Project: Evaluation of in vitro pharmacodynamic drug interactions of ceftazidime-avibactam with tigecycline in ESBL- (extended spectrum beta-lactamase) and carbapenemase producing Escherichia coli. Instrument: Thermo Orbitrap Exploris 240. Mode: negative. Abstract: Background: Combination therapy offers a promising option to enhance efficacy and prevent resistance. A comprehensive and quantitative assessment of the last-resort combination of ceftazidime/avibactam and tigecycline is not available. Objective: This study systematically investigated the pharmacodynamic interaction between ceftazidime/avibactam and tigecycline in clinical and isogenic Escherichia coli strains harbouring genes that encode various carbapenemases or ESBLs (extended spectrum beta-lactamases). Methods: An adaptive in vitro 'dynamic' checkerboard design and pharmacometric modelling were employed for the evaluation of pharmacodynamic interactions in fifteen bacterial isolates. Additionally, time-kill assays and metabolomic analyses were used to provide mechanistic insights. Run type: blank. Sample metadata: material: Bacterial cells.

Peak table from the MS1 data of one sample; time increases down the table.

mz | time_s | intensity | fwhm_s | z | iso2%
109.0408 | 219 | 1.1e6 | 2 | - | -
73.0296 | 219 | 1.0e6 | 4 | - | -
145.0521 | 219 | 5.6e5 | 4 | - | -
132.0569 | 219 | 5.3e5 | 4 | - | -
68.0143 | 219 | 4.7e5 | 14 | - | -
107.0445 | 219 | 4.6e5 | 4 | - | -
107.0364 | 219 | 4.3e5 | 4 | - | -
92.0255 | 219 | 3.6e5 | 4 | - | -
120.0569 | 219 | 3.4e5 | 4 | - | -
133.0521 | 219 | 3.2e5 | 4 | - | -
159.0678 | 219 | 3.1e5 | 7 | - | -
148.0518 | 219 | 2.9e5 | 6 | - | -
131.0365 | 219 | 2.6e5 | 6 | - | -
136.0518 | 219 | 2.2e5 | 4 | - | -
105.0459 | 219 | 2.1e5 | 4 | - | -
163.0628 | 219 | 1.9e5 | 9 | - | -
150.0675 | 219 | 1.9e5 | 4 | - | -
138.0674 | 219 | 1.7e5 | 6 | - | -
122.0361 | 219 | 1.7e5 | 4 | - | -
134.0725 | 219 | 1.6e5 | 4 | - | -
121.0521 | 219 | 1.6e5 | 11 | - | -
107.0252 | 219 | 1.5e5 | 6 | - | -
96.0568 | 219 | 1.4e5 | 4 | - | -
116.0255 | 219 | 1.3e5 | 4 | - | -
146.0726 | 219 | 1.1e5 | 6 | - | -
107.0382 | 219 | 9.1e4 | 8 | - | -
106.0432 | 219 | 8.9e4 | 4 | - | -
108.0569 | 219 | 8.1e4 | 9 | - | -
135.0678 | 219 | 6.6e4 | 11 | - | -
121.0409 | 219 | 6.5e4 | 9 | - | -
115.0514 | 219 | 5.9e4 | 8 | - | -
123.9022 | 220 | 4.3e5 | 37 | - | -
104.0256 | 220 | 1.3e5 | 6 | - | -
142.0412 | 220 | 6.2e4 | 9 | - | -
154.9427 | 220 | 8.7e4 | 3 | - | -
254.8391 | 220 | 8.2e4 | 5 | - | -
401.6645 | 220 | 7.8e4 | 7 | - | -
252.1004 | 220 | 6.2e4 | 7 | - | -
194.9739 | 221 | 1.8e6 | 3 | 1 | -
172.0631 | 221 | 1.5e5 | 7 | - | -
